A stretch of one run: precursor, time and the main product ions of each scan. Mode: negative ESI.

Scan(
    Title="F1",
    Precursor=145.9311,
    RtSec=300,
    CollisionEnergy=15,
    masses=[126.0718,84.0588,130.9868,103.9337,74.8856,140.1440],
    heights=[100,60,48,38,29,23]
)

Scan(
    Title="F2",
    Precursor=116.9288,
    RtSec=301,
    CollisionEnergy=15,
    masses=[101.9307,99.9269],
    heights=[100,56]
)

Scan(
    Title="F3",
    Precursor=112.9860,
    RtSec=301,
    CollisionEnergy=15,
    masses=[54.2838,99.9247],
    heights=[100,72]
)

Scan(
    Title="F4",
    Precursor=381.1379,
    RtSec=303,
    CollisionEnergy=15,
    masses=[381.1372,265.0486,124.0795,297.1620,80.9653,112.9879,377.0888,149.1147,341.2477,338.1260,267.1365,72.9932,172.0759,221.8402,255.1201,260.9319,365.7509,247.8791,271.1627,297.0809,185.1018,216.1028,317.1401],
    heights=[100,19,17,11,11,10,10,9,9,9,7,6,6,6,6,6,6,6,5,5,5,5,5]
)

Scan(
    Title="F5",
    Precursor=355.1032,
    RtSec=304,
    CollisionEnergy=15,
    masses=[155.9512,269.0108,104.9690,244.8967,178.0329,207.8532,297.0609,99.9231,249.0659,217.8679,113.0245,127.9549,265.0432,97.0277,206.8523,206.8461,128.9524,204.8340,226.8908,287.0960,159.0408],
    heights=[100,41,32,32,30,30,28,27,24,22,21,21,21,20,20,17,16,16,16,16,15]
)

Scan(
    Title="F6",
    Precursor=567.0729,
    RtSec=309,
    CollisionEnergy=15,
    masses=[499.0851,323.0541,301.0709,500.0905,151.0036,308.0321,324.0569,501.0910,286.0494,302.0737],
    heights=[100,71,32,32,16,15,15,6,5,4]
)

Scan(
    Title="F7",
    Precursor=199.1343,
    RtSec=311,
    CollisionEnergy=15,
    masses=[147.8924],
    heights=[100]
)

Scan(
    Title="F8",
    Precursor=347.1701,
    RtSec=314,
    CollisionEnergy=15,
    masses=[347.1701,214.1046,229.1455,151.0034,169.1255,287.1432,108.9913,222.1217,302.9662,284.8476,223.1297,148.8966,304.8550],
    heights=[100,23,20,16,14,14,13,13,13,11,10,9,9]
)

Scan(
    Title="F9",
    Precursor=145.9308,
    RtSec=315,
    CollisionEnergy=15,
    masses=[115.0002],
    heights=[100]
)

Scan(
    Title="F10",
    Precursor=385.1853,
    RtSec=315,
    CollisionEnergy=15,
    masses=[385.1819,208.8625,207.8581,254.0518,245.8989,243.8817,121.0314,225.8711,239.2554,215.1634,243.8743,211.1340,207.8678,274.7898,326.1725,85.0316,210.0163,297.0611,145.0995,182.9071,277.7887,303.8449,107.9196,234.7491,171.0085],
    heights=[100,50,50,47,45,44,40,37,36,35,32,30,28,26,26,25,23,20,18,17,17,17,16,16,15]
)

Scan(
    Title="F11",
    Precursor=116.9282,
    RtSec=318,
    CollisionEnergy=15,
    masses=[99.9260,88.8729,116.9296,91.2199],
    heights=[100,52,33,29]
)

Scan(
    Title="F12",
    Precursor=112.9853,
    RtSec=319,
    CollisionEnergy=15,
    masses=[100.0265],
    heights=[100]
)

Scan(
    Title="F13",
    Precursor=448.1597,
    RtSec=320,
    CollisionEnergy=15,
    masses=[272.1284,273.1325,159.0450,448.1630,113.0241],
    heights=[100,13,11,4,4]
)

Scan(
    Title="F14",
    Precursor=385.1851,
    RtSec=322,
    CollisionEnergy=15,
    masses=[385.1865,243.8832,227.8816,189.0953,248.9011,249.0358,285.8303,318.1407,191.1089,242.8842,95.1335,151.0778,163.1135,225.8680,96.9590,188.2425,85.0309,235.0941,249.9656,270.8678,250.8432,274.8172],
    heights=[100,77,54,48,47,40,33,33,31,31,27,25,24,24,24,22,19,19,19,19,18,18]
)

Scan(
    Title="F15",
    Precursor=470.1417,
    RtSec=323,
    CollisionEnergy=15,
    masses=[325.0750,142.9645,402.3049,361.8388,108.9935,470.1407,303.0921,404.2631,225.8681,405.1766,268.8634,85.0304,297.1677,381.1185,116.9272,138.9093,329.9841,132.9040,280.7938,110.0382,185.0275,196.0762,273.1305,343.1527,453.1449,113.9870,128.9193,211.9908],
    heights=[100,84,69,67,63,58,57,55,53,51,47,45,45,43,41,41,41,39,39,35,33,33,33,33,33,31,31,31]
)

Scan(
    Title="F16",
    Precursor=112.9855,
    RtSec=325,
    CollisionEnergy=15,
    masses=[58.9511,58.9780,78.0998,67.9648,99.9288,61.9874,51.0483,91.9714,97.9290],
    heights=[100,100,76,67,58,45,42,42,42]
)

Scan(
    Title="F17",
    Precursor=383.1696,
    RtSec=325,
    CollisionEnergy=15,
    masses=[383.1718,139.9591,248.9055,348.6754,55.0206,208.1428,193.0328,178.9591,157.0116,177.0927,302.0726,272.8847,364.0230,243.8738,162.8924,161.0951,165.0929,210.8802,241.8862,124.0745,143.8248,166.1300,348.3811,244.8816,303.8434,113.0248,267.8228,207.1349],
    heights=[100,89,80,74,59,57,56,51,48,48,48,46,44,44,43,41,39,39,39,38,38,38,38,36,36,34,33,33]
)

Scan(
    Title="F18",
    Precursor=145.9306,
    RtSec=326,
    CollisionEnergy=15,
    masses=[99.9246],
    heights=[100]
)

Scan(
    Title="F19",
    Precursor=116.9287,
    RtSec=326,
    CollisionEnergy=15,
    masses=[116.9298,99.9273],
    heights=[100,45]
)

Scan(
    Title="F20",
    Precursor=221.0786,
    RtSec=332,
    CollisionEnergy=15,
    masses=[149.0586,167.0454,204.0800,175.0723,136.9367,221.0751],
    heights=[100,67,63,60,50,50]
)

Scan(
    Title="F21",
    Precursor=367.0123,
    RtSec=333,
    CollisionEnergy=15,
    masses=[135.0448,151.0040,287.0556,107.0149,367.0116,152.0081,288.0587,136.0479,299.1832,288.0754,88.1038,162.0297,211.9900,302.0295,134.0379,317.1860,325.9042,125.0246,326.8326,136.1265,258.7810,287.0970],
    heights=[100,70,58,29,26,24,8,8,8,7,7,6,5,5,5,5,4,4,4,4,4,4]
)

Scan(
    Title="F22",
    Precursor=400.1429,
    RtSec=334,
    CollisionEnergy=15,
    masses=[400.1421,207.0988,178.0167,112.9852,177.0862,225.8719,85.0299,217.0753,243.8789,115.8682,228.0808,124.0074,224.1342,271.0880,355.1437,176.0849,312.8289,153.9858,170.0625,291.9274,113.0221,224.1010,107.0517,363.8129,149.9080,95.0110,163.1144,132.9064],
    heights=[100,22,17,15,12,12,10,9,8,8,7,6,6,6,6,5,5,5,5,5,5,5,4,4,4,4,4,4]
)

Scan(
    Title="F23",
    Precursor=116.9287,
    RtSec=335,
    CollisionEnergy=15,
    masses=[99.9247,116.9308],
    heights=[100,44]
)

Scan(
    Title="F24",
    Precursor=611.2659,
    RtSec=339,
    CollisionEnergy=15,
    masses=[565.2604,566.2618,543.2905,565.2714,227.8864,319.0931,344.8322,538.2577,433.0947,361.8443,257.0832,278.7987,479.1055,535.2499,462.1536,544.2797,557.2444,265.1942,382.1117,475.2294,73.9448,304.7579,338.8822,416.8795,278.7886,461.1429,596.0504,516.3741],
    heights=[100,82,67,38,37,28,28,28,27,26,24,22,22,22,19,19,18,16,16,16,16,15,15,15,15,14,14,14]
)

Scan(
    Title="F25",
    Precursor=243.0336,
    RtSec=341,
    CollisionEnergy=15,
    masses=[148.0535,149.0563,130.9656,142.0660,147.0479,163.0771],
    heights=[100,10,6,6,4,4]
)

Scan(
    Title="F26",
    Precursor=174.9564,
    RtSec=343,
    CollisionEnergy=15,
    masses=[146.9610],
    heights=[100]
)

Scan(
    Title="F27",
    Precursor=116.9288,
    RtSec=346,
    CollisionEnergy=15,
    masses=[99.9263,56.5583,77.3811,79.7548,100.2997,101.2853],
    heights=[100,42,41,24,23,21]
)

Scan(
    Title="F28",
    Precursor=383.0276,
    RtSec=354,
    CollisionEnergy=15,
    masses=[302.0746,301.0721,303.0758,287.0521,383.0249,136.0179,230.0212,242.0572,134.0377,151.0044,164.0110,286.0472,199.0422,149.0618,174.0313,201.0207,165.0147,258.0870,229.0172,200.0446,207.1380,202.0231,243.0574,241.0489,231.0170,213.0587,231.0106,215.0659],
    heights=[100,65,22,16,15,13,13,13,11,11,9,9,9,8,7,7,7,6,6,5,5,5,5,5,5,5,5,5]
)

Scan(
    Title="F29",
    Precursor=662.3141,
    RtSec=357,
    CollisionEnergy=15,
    masses=[662.3121,113.0268,443.0905,301.1100,86.8839,585.1809,199.0201,301.8697,399.9805,571.2409,486.2837,343.0876,167.1069,188.9505,202.0479,256.9131,331.0635,336.1027,409.1441,260.8822,549.1325,247.1555,491.0315,526.9769,329.8755,575.9050,488.2868,489.9493],
    heights=[100,11,8,7,7,7,6,6,6,6,6,6,6,6,6,5,5,5,5,5,5,5,5,5,4,4,4,4]
)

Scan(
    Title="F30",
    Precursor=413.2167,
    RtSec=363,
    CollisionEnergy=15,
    masses=[96.9606,173.0619,297.9046,397.1745,336.2316,347.1681,96.9575,230.9633,285.1101,107.0534,79.9559,316.1362,284.0995,345.2754,175.0220,316.9453,71.0127,131.0363,351.1693,284.1282,223.1627,238.1921,265.1794,311.7631,372.0490,398.1603,140.1089,106.9807],
    heights=[100,81,42,40,39,36,35,35,35,33,31,31,30,30,29,29,27,26,26,26,25,25,25,25,24,23,23,22]
)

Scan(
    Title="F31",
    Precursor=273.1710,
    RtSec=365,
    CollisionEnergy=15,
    masses=[191.8670,131.0504,159.0446,124.0076,208.8695,136.9096,207.1007,125.0616,135.0406,136.9349,161.0411,273.1675],
    heights=[100,62,33,31,29,24,23,22,22,21,20,16]
)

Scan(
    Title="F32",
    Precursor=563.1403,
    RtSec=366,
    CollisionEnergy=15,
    masses=[517.3150,387.1065,383.1599,314.0440,345.1566,390.1963,547.6873,427.1995,342.0243,387.1788,382.9899,519.2247,223.0965,236.1392,175.9631,332.9881,206.8991,411.1958,293.1737,484.0948,281.1520,431.1806,100.9342,291.0842,481.3052,491.2785,383.1104,430.1460],
    heights=[100,60,58,51,45,43,39,39,34,33,32,31,30,30,30,30,28,28,27,25,25,25,24,23,23,23,22,22]
)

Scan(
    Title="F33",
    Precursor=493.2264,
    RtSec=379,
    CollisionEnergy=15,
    masses=[283.1229,429.2149,449.1763,85.0284,249.1482,379.1486,75.0114,331.1505,319.1497,183.1006,459.1854,163.0603,251.1227,270.0818,487.0414,267.1357,359.1334,175.0241,297.0642,451.1931,137.0235,197.0639,368.1379,272.1155,197.9629,229.0924,251.1677,165.0504],
    heights=[100,68,56,53,52,52,48,43,42,41,41,41,40,39,39,38,37,35,34,32,32,32,32,28,27,25,25,23]
)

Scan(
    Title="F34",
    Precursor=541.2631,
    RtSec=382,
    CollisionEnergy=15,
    masses=[541.2551,334.2100,333.2077,85.0314,480.2280,113.0237,367.1251,365.2198,432.4765,301.1828,101.0239,286.1881,306.2150,345.2084,288.2047,522.2333,248.1694,305.2141,248.1758,346.2110,75.0087,366.2077,471.7809,298.1466,339.1032,352.7514,446.5349,496.1517],
    heights=[100,11,5,5,3,3,3,3,2,2,2,2,2,2,2,2,2,2,1,1,1,1,1,1,1,1,1,1]
)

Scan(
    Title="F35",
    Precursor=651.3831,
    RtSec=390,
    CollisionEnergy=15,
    masses=[651.3828,391.2801,502.5048,576.3545,202.0746,74.0243,577.3540,566.6078,255.0666,609.3748,609.7123,453.0846,203.0751,633.3741,429.2092,113.0219,625.3817,308.1509,527.1765,594.3074,484.4169,193.1663],
    heights=[100,1,1,1,1,1,1,1,1,1,1,1,1,1,1,1,1,1,1,1,1,1]
)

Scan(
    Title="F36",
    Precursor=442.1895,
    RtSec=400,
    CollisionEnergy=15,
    masses=[374.0699,113.0241,442.1877,267.1603,375.0703,381.2262,424.2624,79.9567,395.2163,375.0772,262.1512,287.8536,269.1571,374.1219,375.1800,151.9202,86.0333,262.1123,375.1630,220.1389,305.1052,347.2097,277.1267,330.1127,192.0368,197.1522,147.0865,266.1529],
    heights=[100,98,97,73,62,49,49,48,46,45,41,38,37,36,36,35,32,31,30,28,28,28,27,27,26,26,24,24]
)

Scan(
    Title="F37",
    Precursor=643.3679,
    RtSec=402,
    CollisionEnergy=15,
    masses=[643.3669,113.0244,468.2724,547.2974,435.3123,245.2851,294.1467,335.2267,458.0521,526.0563,305.1660,155.0400,509.2374,593.3849,442.1027,220.9992,477.8372,446.2911,290.0685,468.2524,429.0302,395.2460,437.1708,478.4021,520.2982,507.2464,306.1638,575.5950],
    heights=[100,15,13,10,7,6,6,5,5,5,5,4,4,4,4,4,4,4,4,4,3,3,3,3,3,3,3,3]
)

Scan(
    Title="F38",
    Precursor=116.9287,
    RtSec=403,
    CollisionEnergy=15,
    masses=[99.9257,116.9273,100.9280,54.0026],
    heights=[100,19,13,10]
)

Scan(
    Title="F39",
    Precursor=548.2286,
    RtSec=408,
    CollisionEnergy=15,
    masses=[548.2288,482.2457,227.0362,461.2445,481.2464,145.0620,532.2360,312.1326,488.2401,412.1270,405.1340,413.2140,464.3079,372.2805,393.8590,413.2265,343.1408,185.0813,373.2069,489.3417,502.2903,312.7827,322.1700,217.1674,294.9815,324.8620,503.0846,371.2564],
    heights=[100,86,70,66,62,59,57,55,55,54,53,52,47,46,46,45,45,43,43,42,42,41,41,39,39,39,39,38]
)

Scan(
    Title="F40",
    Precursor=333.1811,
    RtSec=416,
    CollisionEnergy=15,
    masses=[189.9734,275.0264,191.9704,333.1817,225.8711,89.0255,128.0075,192.9761,277.0245,126.0095,243.8809,121.0670,140.1553,293.1861,251.0744,287.8404,161.0662,96.9590,114.0279,75.0108,148.0886,194.0143,217.0402,233.0802,253.0517,299.1663],
    heights=[100,35,33,27,24,22,20,17,15,15,15,14,13,12,11,11,9,9,8,8,8,7,7,7,7,7]
)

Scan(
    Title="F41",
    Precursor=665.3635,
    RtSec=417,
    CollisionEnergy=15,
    masses=[189.9717,275.0258,85.0316,390.1685,277.0200,191.9705,619.2460,622.2401,392.2028,215.0211,245.7786,276.0281,569.3283,614.5466,123.0549,277.9167,369.1740,217.1131,491.1178,227.9593,587.1923,621.2406,646.8215,335.1849,492.2274,390.1970,260.9179,239.0515],
    heights=[100,81,23,16,15,14,14,13,13,12,12,12,12,12,11,11,11,11,10,10,10,10,10,9,9,9,8,8]
)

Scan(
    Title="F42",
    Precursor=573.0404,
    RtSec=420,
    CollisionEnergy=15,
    masses=[527.2117,116.9301,191.9664,393.0963,368.1597,437.1765,507.2605,152.9945,528.2599,557.3019,301.1203,275.0269,413.0190,391.1067,278.8578,370.0976,174.8678,515.2673,399.1856,276.0271,399.3146,327.9907,479.2628,483.2160,537.6691,230.9578,398.2613,507.7037],
    heights=[100,95,92,91,88,75,52,48,48,46,42,40,40,38,37,34,32,32,32,31,31,29,29,29,29,28,28,28]
)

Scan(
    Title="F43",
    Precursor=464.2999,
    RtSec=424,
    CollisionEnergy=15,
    masses=[245.1161,289.1049,246.1191,173.0945,150.1062,290.1107,191.1043,290.1042,464.3004,223.1349,150.1018],
    heights=[100,81,29,26,12,12,10,7,6,5,4]
)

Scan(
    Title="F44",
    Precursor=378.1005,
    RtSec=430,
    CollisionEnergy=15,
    masses=[298.1445,299.1485,378.1013,185.0591,159.0453],
    heights=[100,18,12,10,4]
)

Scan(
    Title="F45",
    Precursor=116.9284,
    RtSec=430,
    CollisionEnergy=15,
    masses=[99.9248,101.9256,116.9275,53.0043,100.9248,63.9447],
    heights=[100,30,30,26,14,13]
)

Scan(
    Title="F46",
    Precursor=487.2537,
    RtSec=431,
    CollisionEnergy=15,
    masses=[421.2251,313.2398,487.2539,201.1130,368.9759,291.2004,113.0226,311.2244,160.9523,354.2067,331.1960,378.1631,315.2534,375.2047,84.0213,473.2517,241.1393,386.1236,269.8396,315.2005,325.2167,422.2294,96.9590,127.1102,353.2035,358.1637,414.2219,171.8728],
    heights=[100,96,80,65,36,35,35,34,29,23,22,21,19,19,18,17,16,15,15,15,15,15,14,14,14,13,13,13]
)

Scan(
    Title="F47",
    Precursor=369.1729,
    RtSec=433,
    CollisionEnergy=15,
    masses=[369.1727,96.9600],
    heights=[100,13]
)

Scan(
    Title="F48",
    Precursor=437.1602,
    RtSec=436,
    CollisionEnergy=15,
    masses=[369.1729,370.1763,371.1694,96.9606,195.1374],
    heights=[100,20,8,5,4]
)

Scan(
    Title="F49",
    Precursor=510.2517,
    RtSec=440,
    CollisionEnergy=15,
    masses=[510.2498,446.2867,430.2924,96.9598,444.2752,431.2964,430.3033,334.2099,113.0252,371.2613,451.3403,467.2591,334.1998,418.7534,256.8052,459.6902,407.2461,432.2937,482.8726,443.2612,431.1295,386.3094,412.2802,355.1907,465.2402,467.0373,491.2590,127.1110],
    heights=[100,20,16,13,6,4,4,4,3,3,2,2,2,2,2,2,2,2,2,1,1,1,1,1,1,1,1,1]
)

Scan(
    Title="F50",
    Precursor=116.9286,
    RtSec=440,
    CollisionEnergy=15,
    masses=[99.9248,116.9283,100.9240,99.9303],
    heights=[100,49,27,21]
)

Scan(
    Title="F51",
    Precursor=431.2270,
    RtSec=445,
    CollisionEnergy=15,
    masses=[85.0280,257.2138,391.2314,225.1131,243.8863,254.8403,327.1173,265.8310,369.1404,366.1687,113.0197,266.8263,413.2577,272.8668,410.8524,373.2545,285.1872,416.2718,75.0082,296.9277,339.1944,277.8499],
    heights=[100,90,66,45,38,37,37,35,35,32,31,31,31,30,30,28,28,27,24,23,23,21]
)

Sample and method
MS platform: Waters SYNAPT G2-S
